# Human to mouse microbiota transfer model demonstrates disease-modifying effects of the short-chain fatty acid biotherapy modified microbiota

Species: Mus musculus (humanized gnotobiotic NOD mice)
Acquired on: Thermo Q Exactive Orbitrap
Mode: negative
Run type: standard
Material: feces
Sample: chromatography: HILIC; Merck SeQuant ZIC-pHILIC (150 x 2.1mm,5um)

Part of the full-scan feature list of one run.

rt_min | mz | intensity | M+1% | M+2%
27.20 | 135.020 | 5.9e4 | - | -
27.20 | 288.058 | 5.9e4 | - | -
27.20 | 116.072 | 5.7e4 | - | -
27.20 | 142.051 | 5.4e4 | - | -
27.20 | 188.031 | 5.4e4 | - | -
27.20 | 124.040 | 5.1e4 | - | -
27.20 | 207.089 | 4.1e4 | - | -
27.20 | 209.068 | 3.6e4 | - | -
27.20 | 195.906 | 3.2e4 | - | -
27.22 | 194.906 | 2.0e5 | - | -
27.22 | 162.903 | 1.8e5 | - | -
27.22 | 154.960 | 1.3e5 | - | -
27.22 | 272.883 | 1.3e5 | - | -
27.22 | 117.019 | 1.1e5 | - | -
27.22 | 138.970 | 1.0e5 | - | -
27.22 | 193.073 | 9.1e4 | - | -
27.22 | 280.903 | 8.7e4 | - | -
27.22 | 130.087 | 7.7e4 | - | -
27.22 | 309.122 | 7.3e4 | - | -
27.22 | 436.857 | 5.3e4 | - | -
27.22 | 168.078 | 5.0e4 | - | -
27.22 | 128.072 | 4.5e4 | - | -
27.22 | 194.093 | 4.5e4 | - | -
27.22 | 181.073 | 4.0e4 | - | -
27.22 | 167.082 | 3.7e4 | - | -
27.22 | 204.026 | 3.2e4 | - | -
27.23 | 358.880 | 8.1e4 | - | -
27.23 | 232.937 | 7.6e4 | - | -
27.23 | 297.917 | 6.0e4 | - | -
27.23 | 248.080 | 5.4e4 | - | -
27.23 | 191.020 | 4.3e4 | - | -
27.23 | 100.989 | 4.2e4 | - | -
27.23 | 152.083 | 3.1e4 | - | -
27.25 | 125.072 | 1.3e5 | - | -
27.25 | 164.900 | 8.9e4 | - | -
27.25 | 101.024 | 7.7e4 | - | -
27.25 | 254.919 | 5.3e4 | - | -
27.25 | 178.815 | 5.0e4 | - | -
27.25 | 131.071 | 3.7e4 | - | -
27.25 | 196.064 | 3.6e4 | - | -
27.27 | 100.040 | 9.2e4 | - | -
27.27 | 114.056 | 5.4e4 | - | -
27.27 | 87.020 | 4.0e4 | - | -
27.27 | 146.025 | 4.0e4 | - | -
27.28 | 137.024 | 1.8e5 | - | -
27.28 | 298.914 | 1.4e5 | - | -
27.28 | 138.988 | 1.1e5 | - | -
27.28 | 257.925 | 7.2e4 | - | -
27.28 | 197.958 | 7.1e4 | - | -
27.28 | 305.087 | 5.9e4 | - | -
27.28 | 199.954 | 3.9e4 | - | -
27.28 | 192.103 | 3.9e4 | - | -
27.30 | 220.936 | 1.1e5 | - | -
27.30 | 180.078 | 7.9e4 | - | -
27.30 | 138.056 | 4.9e4 | - | -
27.30 | 287.222 | 4.6e4 | - | -
27.31 | 269.212 | 2.1e5 | - | -
27.31 | 123.056 | 1.8e5 | - | -
27.31 | 187.062 | 7.9e4 | - | -
27.31 | 164.083 | 6.1e4 | - | -
27.31 | 182.009 | 5.8e4 | - | -
27.31 | 234.159 | 5.7e4 | - | -
27.33 | 130.041 | 1.9e5 | - | -
27.33 | 105.046 | 1.4e5 | - | -
27.33 | 176.936 | 1.4e5 | - | -
27.33 | 133.052 | 1.3e5 | - | -
27.33 | 189.078 | 1.2e5 | - | -
27.33 | 157.051 | 1.1e5 | - | -
27.33 | 116.025 | 8.4e4 | - | -
27.33 | 286.215 | 7.4e4 | - | -
27.33 | 140.072 | 7.2e4 | - | -
27.33 | 191.058 | 7.0e4 | - | -
27.33 | 135.056 | 6.8e4 | - | -
27.33 | 165.041 | 6.5e4 | - | -
27.33 | 496.304 | 6.2e4 | - | -
27.33 | 156.067 | 4.0e4 | - | -
27.34 | 121.052 | 2.0e5 | - | -
27.34 | 138.067 | 2.0e5 | - | -
27.34 | 171.067 | 1.8e5 | - | -
27.34 | 149.047 | 1.7e5 | - | -
27.34 | 175.062 | 1.6e5 | - | -
27.34 | 162.067 | 1.4e5 | - | -
27.34 | 159.067 | 1.4e5 | - | -
27.34 | 161.047 | 1.4e5 | - | -
27.34 | 118.041 | 1.3e5 | - | -
27.34 | 147.067 | 1.3e5 | - | -
27.34 | 120.020 | 9.9e4 | - | -
27.34 | 104.025 | 9.8e4 | - | -
27.34 | 177.078 | 9.5e4 | - | -
27.34 | 173.047 | 7.6e4 | - | -
27.34 | 151.062 | 7.3e4 | - | -
27.34 | 202.073 | 7.1e4 | - | -
27.34 | 210.080 | 6.8e4 | - | -
27.34 | 90.010 | 6.7e4 | - | -
27.34 | 173.083 | 6.6e4 | - | -
27.34 | 132.868 | 6.4e4 | - | -
27.34 | 172.063 | 5.9e4 | - | -
27.34 | 315.254 | 5.8e4 | - | -
27.34 | 135.067 | 5.6e4 | - | -
27.34 | 144.057 | 5.0e4 | - | -
27.36 | 250.037 | 2.0e5 | - | -
27.36 | 123.946 | 6.8e4 | - | -
27.36 | 243.196 | 6.7e4 | - | -
27.36 | 127.076 | 6.5e4 | - | -
27.36 | 91.040 | 6.0e4 | - | -
27.37 | 169.834 | 1.6e5 | - | -
27.37 | 534.256 | 1.4e5 | - | -
27.39 | 126.905 | 2.1e5 | - | -
27.39 | 101.061 | 1.4e5 | - | -
27.39 | 194.082 | 9.6e4 | - | -
27.39 | 134.865 | 7.7e4 | - | -
27.39 | 143.071 | 6.9e4 | - | -
27.39 | 249.149 | 5.9e4 | - | -
27.39 | 141.092 | 5.2e4 | - | -
27.40 | 167.836 | 1.4e5 | - | -
27.40 | 290.176 | 1.4e5 | - | -
27.40 | 206.950 | 8.5e4 | - | -
27.42 | 299.259 | 2.2e5 | - | -
27.42 | 297.243 | 2.2e5 | - | -
27.42 | 223.134 | 1.4e5 | - | -
27.42 | 111.000 | 6.4e4 | - | -
27.43 | 129.092 | 1.9e5 | - | -
27.43 | 209.154 | 1.7e5 | - | -
27.43 | 271.167 | 1.7e5 | - | -
27.43 | 213.964 | 1.2e5 | - | -
27.43 | 212.075 | 1.1e5 | - | -
27.43 | 241.192 | 9.1e4 | - | -
27.43 | 171.831 | 8.8e4 | - | -
27.43 | 219.114 | 8.1e4 | - | -
27.43 | 260.129 | 7.9e4 | - | -
27.43 | 152.072 | 7.4e4 | - | -
27.43 | 222.077 | 6.7e4 | - | -
27.43 | 160.911 | 6.3e4 | - | -
27.43 | 118.009 | 5.6e4 | - | -
27.45 | 253.217 | 2.0e5 | - | -
27.45 | 145.123 | 1.7e5 | - | -
27.45 | 353.200 | 1.7e5 | - | -
27.45 | 497.334 | 1.6e5 | - | -
27.45 | 391.296 | 1.5e5 | - | -
27.45 | 238.128 | 1.5e5 | - | -
27.45 | 339.200 | 1.5e5 | - | -
27.45 | 129.056 | 1.4e5 | - | -
27.45 | 157.087 | 1.1e5 | - | -
27.45 | 297.153 | 9.4e4 | - | -
27.45 | 151.040 | 6.4e4 | - | -
27.46 | 239.067 | 2.1e5 | - | -
27.46 | 325.184 | 2.1e5 | - | -
27.46 | 213.056 | 2.1e5 | - | -
27.46 | 207.150 | 2.0e5 | - | -
27.46 | 454.337 | 1.4e5 | - | -
27.46 | 150.002 | 1.4e5 | - | -
27.46 | 266.151 | 1.3e5 | - | -
27.46 | 135.945 | 1.1e5 | - | -
27.46 | 251.177 | 1.1e5 | - | -
27.46 | 397.226 | 8.9e4 | - | -
27.46 | 142.124 | 6.4e4 | - | -
27.48 | 253.144 | 1.8e5 | - | -
27.48 | 220.134 | 1.8e5 | - | -
27.48 | 496.328 | 1.5e5 | - | -
27.48 | 738.512 | 1.4e5 | - | -
27.48 | 532.258 | 1.2e5 | - | -
27.48 | 213.160 | 1.0e5 | - | -
27.48 | 341.281 | 9.9e4 | - | -
27.48 | 210.150 | 9.4e4 | - | -
27.48 | 171.103 | 8.5e4 | - | -
27.49 | 115.076 | 2.2e5 | - | -
27.49 | 226.181 | 1.7e5 | - | -
27.49 | 251.165 | 1.1e5 | - | -
27.49 | 155.083 | 9.7e4 | - | -
27.49 | 280.237 | 8.4e4 | - | -
27.51 | 717.482 | 2.2e5 | - | -
27.51 | 274.181 | 2.0e5 | - | -
27.51 | 120.972 | 2.0e5 | - | -
27.51 | 207.139 | 1.9e5 | - | -
27.51 | 213.186 | 1.8e5 | - | -
27.51 | 185.106 | 1.8e5 | - | -
27.51 | 301.239 | 1.4e5 | - | -
27.51 | 355.188 | 1.2e5 | - | -
27.53 | 311.169 | 2.2e5 | - | -
27.53 | 286.177 | 1.9e5 | - | -
27.53 | 488.877 | 1.4e5 | - | -
27.53 | 965.663 | 1.4e5 | - | -
27.53 | 198.186 | 1.1e5 | - | -
27.53 | 255.277 | 1.1e5 | - | -
27.53 | 92.065 | 8.5e4 | - | -
27.54 | 198.059 | 1.8e5 | - | -
27.54 | 371.218 | 1.5e5 | - | -
27.54 | 206.155 | 1.5e5 | - | -
27.54 | 87.045 | 1.1e5 | - | -
27.54 | 788.542 | 1.0e5 | - | -
27.56 | 154.087 | 2.1e5 | - | -
27.56 | 382.206 | 1.6e5 | - | -
27.56 | 255.197 | 1.1e5 | - | -
27.56 | 164.035 | 7.8e4 | - | -
27.56 | 96.985 | 6.2e4 | - | -
27.57 | 700.481 | 1.9e5 | - | -
27.59 | 229.208 | 1.9e5 | - | -
27.59 | 223.181 | 1.2e5 | - | -
27.59 | 287.161 | 1.1e5 | - | -
27.59 | 143.071 | 6.2e4 | - | -
27.60 | 597.310 | 1.1e5 | - | -
27.60 | 170.118 | 1.0e5 | - | -
27.60 | 225.184 | 9.8e4 | - | -
27.60 | 569.264 | 8.4e4 | - | -
27.62 | 263.129 | 1.5e5 | - | -
27.62 | 232.044 | 9.3e4 | - | -
27.62 | 100.982 | 8.4e4 | - | -
27.62 | 251.148 | 7.9e4 | - | -
27.62 | 118.009 | 7.7e4 | - | -
27.63 | 130.041 | 1.1e5 | - | -
27.63 | 121.041 | 1.0e5 | - | -
27.65 | 153.038 | 1.3e5 | - | -
27.65 | 718.486 | 8.1e4 | - | -
27.65 | 98.025 | 7.2e4 | - | -
27.65 | 121.052 | 5.2e4 | - | -
27.68 | 110.036 | 2.3e5 | - | -
27.68 | 92.025 | 1.8e5 | - | -
27.68 | 122.036 | 1.4e5 | - | -
27.68 | 150.067 | 1.2e5 | - | -
27.68 | 131.036 | 1.2e5 | - | -
27.68 | 118.041 | 1.0e5 | - | -
27.68 | 557.293 | 8.9e4 | - | -
27.68 | 194.082 | 7.6e4 | - | -
27.68 | 99.020 | 7.5e4 | - | -
27.69 | 255.205 | 1.4e5 | - | -
27.69 | 117.019 | 7.3e4 | - | -
27.69 | 255.269 | 5.6e4 | - | -
27.71 | 178.087 | 7.3e4 | - | -
27.74 | 243.196 | 6.8e4 | - | -
27.75 | 513.831 | 8.1e4 | - | -
27.75 | 298.247 | 5.6e4 | - | -
27.75 | 101.024 | 5.3e4 | - | -
27.75 | 361.213 | 5.1e4 | - | -
27.77 | 128.035 | 5.5e4 | - | -
27.77 | 142.051 | 4.9e4 | - | -
27.79 | 845.459 | 9.6e4 | - | -
27.79 | 242.221 | 6.6e4 | - | -
27.79 | 716.472 | 5.4e4 | - | -
27.80 | 163.113 | 7.2e4 | - | -
27.80 | 120.045 | 5.5e4 | - | -
27.80 | 95.985 | 4.2e4 | - | -
27.82 | 220.179 | 5.6e4 | - | -
27.85 | 225.149 | 7.3e4 | - | -
27.85 | 417.975 | 7.2e4 | - | -
27.85 | 274.181 | 6.1e4 | - | -
27.85 | 200.942 | 5.7e4 | - | -
27.85 | 209.154 | 4.6e4 | - | -
27.85 | 92.065 | 4.0e4 | - | -
27.86 | 118.942 | 7.4e4 | - | -
27.86 | 805.442 | 6.4e4 | - | -
27.86 | 789.544 | 4.9e4 | - | -
27.86 | 867.440 | 4.2e4 | - | -
27.88 | 248.973 | 2.0e5 | - | -
27.88 | 222.915 | 1.4e5 | - | -
27.88 | 495.292 | 1.3e5 | - | -
27.88 | 496.302 | 9.8e4 | - | -
27.88 | 163.062 | 9.6e4 | - | -
27.88 | 148.052 | 8.7e4 | - | -
27.88 | 111.056 | 6.4e4 | - | -
27.89 | 397.226 | 5.6e4 | - | -
27.91 | 134.036 | 6.8e4 | - | -
27.91 | 517.274 | 6.0e4 | - | -
27.91 | 170.028 | 5.6e4 | - | -
27.91 | 491.309 | 4.7e4 | - | -
27.91 | 101.989 | 4.6e4 | - | -
27.91 | 356.903 | 4.2e4 | - | -
27.91 | 260.129 | 3.6e4 | - | -
27.92 | 619.292 | 9.1e4 | - | -
27.92 | 151.096 | 5.8e4 | - | -
27.92 | 155.083 | 5.7e4 | - | -
27.92 | 484.849 | 5.2e4 | - | -
27.92 | 236.174 | 5.1e4 | - | -
27.96 | 164.900 | 6.5e4 | - | -
27.96 | 481.332 | 5.6e4 | - | -
27.96 | 134.047 | 4.9e4 | - | -
27.97 | 783.459 | 1.2e5 | - | -
27.97 | 159.067 | 4.7e4 | - | -
27.97 | 223.134 | 3.8e4 | - | -
27.99 | 120.057 | 7.9e4 | - | -
27.99 | 966.666 | 5.7e4 | - | -
27.99 | 101.981 | 3.7e4 | - | -
27.99 | 440.887 | 3.6e4 | - | -
28.00 | 615.239 | 5.3e4 | - | -
28.00 | 500.821 | 3.3e4 | - | -
28.02 | 506.831 | 7.4e4 | - | -
28.02 | 96.988 | 4.4e4 | - | -
28.05 | 107.036 | 2.0e5 | - | -
28.05 | 162.903 | 9.0e4 | - | -
28.05 | 163.062 | 7.6e4 | - | -
28.05 | 482.331 | 4.0e4 | - | -
28.06 | 144.981 | 4.6e4 | - | -
28.08 | 440.860 | 1.1e5 | - | -
28.08 | 434.843 | 5.5e4 | - | -
28.08 | 248.080 | 5.5e4 | - | -
28.09 | 90.971 | 2.2e5 | - | -
28.09 | 163.051 | 8.5e4 | - | -
28.09 | 823.479 | 4.8e4 | - | -
28.09 | 124.001 | 4.7e4 | - | -
28.09 | 110.036 | 4.3e4 | - | -
28.09 | 743.503 | 3.4e4 | - | -
28.11 | 416.842 | 1.0e5 | - | -
28.11 | 328.879 | 7.4e4 | - | -
28.11 | 394.852 | 5.9e4 | - | -
28.11 | 139.007 | 5.1e4 | - | -
28.11 | 456.833 | 4.8e4 | - | -
28.11 | 117.056 | 4.8e4 | - | -
28.11 | 225.125 | 4.5e4 | - | -
28.11 | 546.822 | 4.2e4 | - | -
28.11 | 92.065 | 3.7e4 | - | -
28.12 | 249.150 | 4.9e4 | - | -
28.12 | 212.835 | 3.7e4 | - | -
28.14 | 127.897 | 1.4e5 | - | -
28.14 | 262.907 | 6.8e4 | - | -
28.14 | 490.873 | 4.8e4 | - | -
28.14 | 243.196 | 4.7e4 | - | -
28.16 | 715.472 | 1.5e5 | - | -
28.16 | 289.160 | 6.3e4 | - | -
28.16 | 91.040 | 4.8e4 | - | -
28.16 | 85.999 | 4.8e4 | - | -
28.16 | 473.281 | 3.8e4 | - | -
28.17 | 98.967 | 1.5e5 | - | -
28.17 | 142.917 | 7.7e4 | - | -
28.17 | 271.061 | 6.7e4 | - | -
28.17 | 294.135 | 6.0e4 | - | -
28.19 | 94.993 | 1.9e5 | - | -
28.19 | 126.905 | 1.0e5 | - | -
28.19 | 140.919 | 7.6e4 | - | -
28.19 | 903.661 | 4.8e4 | - | -
28.19 | 96.985 | 4.5e4 | - | -
28.19 | 966.665 | 4.5e4 | - | -
28.19 | 236.174 | 3.7e4 | - | -
28.20 | 255.206 | 8.4e4 | - | -
28.20 | 134.865 | 5.4e4 | - | -
28.20 | 214.833 | 5.1e4 | - | -
28.20 | 757.421 | 5.0e4 | - | -
28.20 | 763.469 | 4.0e4 | - | -
28.20 | 143.083 | 3.6e4 | - | -
28.22 | 451.393 | 6.5e4 | - | -
28.22 | 716.472 | 6.0e4 | - | -
28.22 | 130.087 | 4.6e4 | - | -
28.22 | 222.077 | 4.0e4 | - | -
28.23 | 483.947 | 4.9e4 | - | -
28.23 | 805.442 | 4.7e4 | - | -
28.23 | 206.163 | 3.9e4 | - | -
28.25 | 297.153 | 6.5e4 | - | -
28.25 | 867.441 | 5.8e4 | - | -
28.25 | 513.288 | 5.6e4 | - | -
28.25 | 120.057 | 4.8e4 | - | -
28.26 | 111.020 | 3.5e4 | - | -
28.28 | 846.459 | 6.0e4 | - | -
28.28 | 102.056 | 4.8e4 | - | -
28.28 | 100.989 | 4.2e4 | - | -
28.29 | 225.151 | 6.8e4 | - | -
28.29 | 506.832 | 5.7e4 | - | -
28.29 | 110.036 | 3.4e4 | - | -
28.31 | 328.879 | 5.4e4 | - | -
28.32 | 172.958 | 3.5e4 | - | -
28.34 | 246.898 | 4.1e4 | - | -
28.34 | 143.035 | 3.8e4 | - | -
28.34 | 293.193 | 3.1e4 | - | -
28.36 | 619.293 | 5.4e4 | - | -
28.36 | 743.503 | 4.3e4 | - | -
28.36 | 92.065 | 3.1e4 | - | -
28.37 | 309.122 | 6.5e4 | - | -
28.37 | 286.177 | 6.4e4 | - | -
28.37 | 287.161 | 4.1e4 | - | -
28.40 | 534.256 | 1.1e5 | - | -
28.40 | 532.258 | 1.0e5 | - | -
28.40 | 255.277 | 4.6e4 | - | -
28.40 | 212.075 | 3.7e4 | - | -
28.40 | 127.948 | 3.3e4 | - | -
28.42 | 185.155 | 5.6e4 | - | -
28.42 | 155.082 | 3.3e4 | - | -
28.43 | 93.034 | 1.5e5 | - | -
28.43 | 738.512 | 5.2e4 | - | -
28.43 | 266.151 | 4.2e4 | - | -
28.43 | 274.181 | 3.8e4 | - | -
28.43 | 490.873 | 3.3e4 | - | -
28.45 | 514.404 | 6.8e4 | - | -
28.45 | 272.018 | 4.6e4 | - | -
28.45 | 513.831 | 4.3e4 | - | -
28.45 | 673.480 | 4.1e4 | - | -
28.45 | 255.197 | 3.8e4 | - | -
28.45 | 759.420 | 3.7e4 | - | -
28.45 | 213.161 | 3.7e4 | - | -
28.45 | 128.072 | 3.4e4 | - | -
28.45 | 194.082 | 3.1e4 | - | -
28.46 | 311.169 | 8.6e4 | - | -
28.46 | 151.096 | 4.8e4 | - | -
28.46 | 242.221 | 4.1e4 | - | -
28.48 | 160.911 | 3.9e4 | - | -
28.48 | 236.174 | 3.2e4 | - | -
28.50 | 297.153 | 3.5e4 | - | -
28.50 | 225.184 | 3.4e4 | - | -
28.51 | 91.022 | 1.2e5 | - | -
28.51 | 206.163 | 3.5e4 | - | -
28.51 | 127.076 | 3.3e4 | - | -
28.51 | 124.001 | 3.1e4 | - | -
28.53 | 105.046 | 4.0e4 | - | -
28.53 | 170.997 | 3.4e4 | - | -
